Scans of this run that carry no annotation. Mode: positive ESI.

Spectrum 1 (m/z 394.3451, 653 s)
123.1178 10
133.0801 9
134.0982 15
135.0825 9
137.0953 9
162.9012 10
174.9908 10
189.0788 9
213.0544 12
253.9063 9
279.1663 9
323.2552 10
329.2417 13
394.3454 100

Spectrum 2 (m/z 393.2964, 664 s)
116.9843 22
134.0989 22
149.0224 100
150.0262 16
152.9933 16
173.0084 31
174.9905 40
181.0544 23
185.0116 21
189.0038 17
199.0272 28
209.0801 17
313.1628 15
393.2982 23

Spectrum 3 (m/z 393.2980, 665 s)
98.9635 18
142.9782 22
149.0231 100
158.9934 58
170.9924 16
173.0110 23
174.9911 31
184.9883 35
243.0875 16
313.1651 18
331.1787 16
349.1880 16
391.3219 17
393.2956 16

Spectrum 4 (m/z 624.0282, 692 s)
245.9392 2
331.9525 3
333.9565 3
351.9669 3
415.9734 3
455.9877 3
475.9872 6
477.9883 7
493.9998 3
540.0054 19
541.0085 5
558.0234 6
622.0295 100
624.0314 3

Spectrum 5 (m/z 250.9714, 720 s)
97.9915 8
113.9616 17
114.9628 7
115.9597 100
116.9595 9
117.9585 14
132.9038 6
133.9683 37
134.9674 10
167.9160 9
185.9263 6
197.9436 6
208.9460 7
211.9884 9

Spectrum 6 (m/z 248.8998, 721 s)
113.9641 21
115.9594 100
116.9682 12
117.9980 10
124.0837 21
133.9692 35
141.9580 10
147.0835 10
167.0810 10
185.1041 11
186.9306 12
205.9257 11
216.8871 10
232.9102 11

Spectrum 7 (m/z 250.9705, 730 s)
113.9629 21
115.9588 100
116.0005 6
116.9606 8
133.9699 23
146.9339 5
180.8851 6
184.9297 9
190.9861 6
202.9781 5
204.9113 5
218.9233 5
224.8897 5
227.9660 5

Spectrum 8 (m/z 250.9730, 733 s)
97.9906 9
113.9640 12
114.9639 11
115.9602 100
132.9403 6
133.9697 51
134.9741 8
137.8855 9
156.8917 6
160.9057 6
167.9186 6
171.0013 6
188.9677 7
203.9376 9

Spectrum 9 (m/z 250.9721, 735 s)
97.9880 6
113.9638 24
115.9593 100
116.9616 10
117.9585 9
131.9745 8
133.9695 24
168.9308 8
170.9285 8
170.9563 8
177.9105 8
203.9393 11
206.9841 7
240.8579 7

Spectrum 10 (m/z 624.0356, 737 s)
289.9454 4
331.9518 2
393.9703 4
413.9785 2
415.9706 2
455.9911 4
475.9942 3
477.9895 5
540.0060 18
541.0061 2
558.0165 5
622.0287 100
624.0358 2

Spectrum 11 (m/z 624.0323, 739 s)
331.9503 3
393.9688 4
413.9734 3
415.9728 3
455.9866 4
475.9944 4
477.9877 7
540.0047 17
541.0126 4
558.0184 6
622.0289 100
622.1255 2
624.0342 4

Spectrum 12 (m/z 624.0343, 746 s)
331.9511 4
351.9566 2
393.9703 5
413.9734 4
415.9680 2
455.9843 3
475.9952 5
477.9898 7
540.0056 17
541.0107 3
558.0161 5
622.0288 100
624.0322 3

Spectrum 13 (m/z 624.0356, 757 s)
289.9397 2
393.9716 5
413.9768 3
415.9702 3
455.9886 3
475.9911 4
477.9880 5
540.0059 15
558.0184 6
622.0279 100
624.0348 4

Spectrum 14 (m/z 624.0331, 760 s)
289.9433 2
331.9507 3
352.9423 2
393.9685 4
415.9716 3
455.9882 4
475.9896 4
477.9892 7
540.0062 16
558.0162 6
622.0294 100
624.0291 4

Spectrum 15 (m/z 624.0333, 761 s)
289.9392 2
393.9698 4
413.9775 4
415.9721 2
455.9899 3
457.9846 3
475.9941 5
477.9909 8
540.0065 13
541.0096 3
558.0169 4
622.0296 100
624.0342 3

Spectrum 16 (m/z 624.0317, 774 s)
289.9409 3
309.9529 2
331.9534 4
393.9716 6
413.9786 4
415.9692 3
455.9876 5
475.9929 4
477.9885 6
540.0049 20
541.0082 3
558.0182 6
622.0289 100
624.0350 3

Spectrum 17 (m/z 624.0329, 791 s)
289.9411 2
331.9548 4
351.9617 2
393.9700 5
413.9771 3
415.9719 3
455.9880 4
475.9929 4
477.9886 7
540.0068 14
541.0105 2
558.0146 5
622.0296 100
624.0325 4

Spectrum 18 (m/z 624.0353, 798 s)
331.9516 2
351.9565 3
373.9606 3
393.9673 5
413.9738 3
415.9734 2
455.9856 4
475.9915 5
477.9887 8
540.0048 19
541.0075 4
558.0189 7
622.0294 100
624.0281 3

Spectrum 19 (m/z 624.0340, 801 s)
269.9304 3
353.9544 2
393.9711 4
415.9751 3
455.9862 3
475.9889 3
477.9882 5
540.0045 16
558.0179 7
622.0298 100
624.0343 4

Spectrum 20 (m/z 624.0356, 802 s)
331.9550 2
393.9702 5
413.9790 5
415.9728 2
455.9860 4
475.9925 4
477.9881 4
540.0068 14
541.0022 2
558.0149 4
622.0307 100
624.0381 3

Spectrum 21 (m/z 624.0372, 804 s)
331.9554 3
393.9719 4
413.9731 2
415.9723 2
455.9854 5
475.9946 3
477.9890 6
540.0054 13
541.0154 2
558.0142 5
622.0287 100
624.0362 3

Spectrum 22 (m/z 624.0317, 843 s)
309.9503 2
331.9552 2
393.9710 4
413.9779 4
415.9731 3
455.9889 4
476.0012 5
477.9873 6
540.0072 17
541.0109 2
558.0174 5
622.0283 100
624.0276 3

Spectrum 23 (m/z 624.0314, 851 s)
333.9549 2
393.9701 3
395.9745 2
413.9752 4
475.9936 4
477.9893 7
540.0059 11
558.0155 4
622.0276 100

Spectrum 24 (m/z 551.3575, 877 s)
188.1705 6
195.9885 5
199.0977 11
215.0940 6
227.0688 7
251.1278 5
269.1101 7
312.7730 5
315.1716 6
339.2109 5
345.2333 9
439.0808 7
503.2103 7
551.3560 100

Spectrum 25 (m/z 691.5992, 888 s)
277.2436 7
321.2392 92
321.3042 19
322.2438 18
343.2174 6
351.2578 7
357.2323 6
363.1097 7
365.1389 9
373.2306 12
395.2917 7
522.5327 6
639.3694 6
691.6030 100

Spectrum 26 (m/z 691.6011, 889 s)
109.1015 6
162.9058 6
203.2052 6
262.2541 7
289.1858 7
298.0825 6
321.2396 51
322.2454 17
352.2530 10
377.3175 8
496.3351 7
505.3549 7
522.5235 9
691.5992 100

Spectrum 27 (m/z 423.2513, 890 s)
98.9745 35
143.0000 43
167.0391 38
170.9932 76
171.0273 39
172.9930 48
173.0111 40
174.9897 100
176.9856 60
185.0085 69
189.0059 79
199.0267 34
203.0204 36
341.2020 38

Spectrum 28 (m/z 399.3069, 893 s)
115.9697 20
117.9582 15
126.0937 18
142.9988 14
149.0065 15
162.9119 14
247.9301 17
287.2388 15
287.7849 13
321.3343 14
339.1849 14
380.3110 20
397.3209 14
399.3079 100

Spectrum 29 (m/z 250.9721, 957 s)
97.9891 11
99.9868 6
113.9621 20
115.9599 100
117.9566 6
133.9687 24
149.9759 6
167.9184 20
170.9546 7
188.9970 6
199.8553 6
203.9848 6
209.8952 7
213.8881 6

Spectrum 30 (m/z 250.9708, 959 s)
48.0759 9
99.9900 8
113.9625 10
114.9880 8
115.9596 100
127.8629 8
131.9733 13
133.9678 20
134.9741 8
156.9889 7
183.9483 8
192.9332 13
197.0718 7
210.9254 7

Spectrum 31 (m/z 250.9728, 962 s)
76.9438 6
97.9892 8
99.9855 7
113.9647 19
114.9496 7
115.9589 100
117.9558 9
118.0066 7
132.9232 7
133.9694 40
141.0688 7
167.9133 7
178.9122 7
245.8098 8

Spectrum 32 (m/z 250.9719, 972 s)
112.8959 6
113.9630 10
115.9588 100
118.0001 10
125.9326 8
131.9766 6
133.9714 33
134.9833 7
145.9501 7
151.9835 6
156.9888 10
185.9270 11
190.9224 8
192.9349 9

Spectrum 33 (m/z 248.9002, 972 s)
109.0993 7
113.9636 25
115.9590 100
116.9746 7
119.0107 6
133.9699 35
155.9726 9
165.9216 7
179.8814 6
180.9093 6
185.9280 8
186.9993 6
203.9377 6
204.9379 6

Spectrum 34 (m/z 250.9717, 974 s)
115.9595 100
115.9911 6
116.9586 6
117.9604 8
133.9687 22
134.9689 6
137.9603 7
167.0681 5
167.9117 10
167.9531 5
173.9329 5
187.0101 5
190.9335 6
205.9569 5

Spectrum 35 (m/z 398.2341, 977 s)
113.9660 38
115.9612 100
126.9742 22
169.9994 26
203.9052 26
210.8802 44
220.8624 61
228.8858 26
238.8728 34
256.8834 64
332.8625 27
333.1514 23
336.9853 20
350.8918 22

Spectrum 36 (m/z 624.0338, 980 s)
331.9532 2
393.9703 6
413.9775 2
415.9741 2
455.9883 4
475.9919 3
477.9882 6
540.0074 15
541.0079 3
558.0178 5
622.0300 100
624.0308 5

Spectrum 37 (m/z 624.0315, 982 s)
331.9520 2
353.9577 2
393.9700 5
413.9777 3
415.9726 4
455.9881 4
457.9819 2
475.9944 4
477.9875 6
540.0054 19
541.0044 2
558.0164 7
622.0297 100
624.0333 2

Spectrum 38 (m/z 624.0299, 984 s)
331.9527 4
351.9605 2
393.9663 5
413.9763 3
455.9869 4
475.9955 3
477.9881 7
540.0060 16
541.0100 3
558.0126 4
622.0286 100
624.0329 2

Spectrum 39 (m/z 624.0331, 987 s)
329.9554 2
331.9511 3
353.9572 2
393.9686 4
413.9751 3
415.9705 2
455.9876 3
475.9934 3
477.9888 5
540.0052 17
558.0146 7
622.0281 100
624.0313 2

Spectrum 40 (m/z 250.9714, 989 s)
97.9920 11
99.9880 8
115.9601 100
131.9932 9
133.9688 19
136.0732 9
151.9811 11
153.9108 8
168.9177 9
173.9407 8
196.8849 7
198.9318 10
203.9393 7
211.8637 7

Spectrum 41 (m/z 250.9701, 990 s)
86.9789 11
95.0148 11
99.9880 14
113.9640 20
115.9588 100
117.9584 19
127.0550 13
133.9708 24
151.9781 19
152.9419 11
167.9192 44
185.9269 14
199.9284 11
229.0764 11

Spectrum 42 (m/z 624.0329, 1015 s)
331.9539 3
393.9711 4
413.9748 2
415.9729 3
455.9878 3
475.9899 4
477.9898 7
540.0040 15
541.0016 4
558.0158 6
622.0299 100
624.0352 3

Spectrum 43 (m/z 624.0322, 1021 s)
289.9439 3
351.9572 2
393.9731 2
413.9738 3
415.9703 4
455.9845 4
475.9946 4
477.9871 6
540.0054 16
541.0077 3
558.0162 6
622.0298 100
624.0392 4

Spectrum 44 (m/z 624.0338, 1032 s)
393.9700 3
413.9801 3
415.9713 2
455.9904 4
475.9936 3
477.9905 7
540.0068 12
558.0165 6
622.0291 100
624.0346 2

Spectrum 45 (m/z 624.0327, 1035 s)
289.9440 2
331.9541 2
351.9553 2
393.9688 3
413.9726 3
415.9697 4
455.9841 5
475.9924 4
477.9897 6
540.0030 16
541.0090 3
558.0135 5
622.0287 100
624.0334 2

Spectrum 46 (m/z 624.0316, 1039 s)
331.9487 4
351.9570 3
393.9697 3
415.9722 3
455.9865 3
457.9833 2
475.9935 4
477.9924 6
540.0080 13
558.0176 6
622.0291 100
624.0389 3

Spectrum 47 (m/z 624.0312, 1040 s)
289.9403 3
351.9619 3
393.9690 5
413.9761 3
455.9865 3
475.9944 3
477.9905 4
478.9974 3
540.0050 13
541.0143 3
558.0170 5
622.0287 100
622.1404 3
624.0287 5

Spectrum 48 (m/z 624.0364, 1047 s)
393.9698 3
413.9766 2
415.9696 2
455.9860 4
475.9901 2
477.9863 6
540.0059 15
541.0034 2
558.0100 5
622.0291 100
624.0330 3

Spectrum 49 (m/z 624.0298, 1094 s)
289.9442 3
290.9276 3
331.9529 4
393.9697 7
413.9791 4
415.9705 4
455.9809 6
475.9911 7
477.9894 8
540.0031 18
541.0157 3
558.0143 5
622.0290 100
624.0361 5

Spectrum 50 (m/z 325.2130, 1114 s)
116.9728 10
149.0224 37
153.0755 11
171.9796 11
202.8672 10
213.0423 10
213.8933 10
220.8669 12
235.8981 14
256.8887 12
296.1076 12
307.2194 12
323.1934 13
325.2101 100

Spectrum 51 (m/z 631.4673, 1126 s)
193.0101 6
230.0758 5
264.2655 6
301.1434 9
308.9827 5
325.2392 6
326.2150 5
327.2274 100
327.2786 8
328.2306 33
329.2331 12
347.1850 5
351.2364 7
397.8433 5

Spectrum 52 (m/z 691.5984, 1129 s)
90.9779 5
235.2422 5
251.1264 5
304.1208 5
321.2397 63
322.2392 16
323.2445 5
331.1738 5
343.2242 5
361.3130 5
365.1817 6
371.1520 6
677.3963 5
691.5976 100

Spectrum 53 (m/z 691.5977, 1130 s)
186.1570 6
195.1394 6
321.2361 74
322.2373 18
323.2392 9
327.2177 7
327.2711 6
361.2264 8
361.2656 5
365.2151 6
409.3635 6
464.2318 6
524.9971 7
691.5919 100

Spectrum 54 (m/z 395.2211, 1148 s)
130.9985 56
158.9949 76
170.9947 62
173.0086 67
174.9901 100
176.9854 48
184.9841 83
185.0108 76
187.0030 47
189.0040 97
191.0026 41
199.0246 43
313.1669 43
331.1742 41

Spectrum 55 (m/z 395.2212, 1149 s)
143.0015 33
156.9784 47
158.9938 83
170.9945 100
173.0096 68
174.9909 98
176.9841 56
184.9846 74
185.0105 54
189.0047 79
190.9991 37
199.0261 35
313.1664 44
331.1765 62

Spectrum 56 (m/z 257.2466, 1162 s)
115.9629 100
117.9573 51
121.9559 22
192.8711 29
194.8686 15
202.8656 15
203.8905 14
210.8825 25
211.8832 13
212.8790 19
215.8870 53
232.8687 16
233.8954 12
243.8842 12

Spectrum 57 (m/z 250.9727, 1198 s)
93.9540 11
97.9891 22
99.9981 12
114.9635 21
115.9587 100
116.9654 18
117.9585 14
131.9726 11
133.9698 36
168.9297 17
188.9706 12
189.8724 11
191.8799 11
195.1316 11

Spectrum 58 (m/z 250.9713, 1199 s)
97.9914 20
113.9665 14
115.9588 100
133.9699 49
151.9797 14
154.8815 8
156.9391 9
167.9144 10
170.9543 7
171.9045 8
185.9261 20
227.9646 8
229.9195 8
229.9473 8

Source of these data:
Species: Homo sapiens
Mass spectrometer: maXis
Study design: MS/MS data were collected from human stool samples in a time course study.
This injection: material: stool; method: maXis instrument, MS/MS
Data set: Human Stool Study from Human Stool
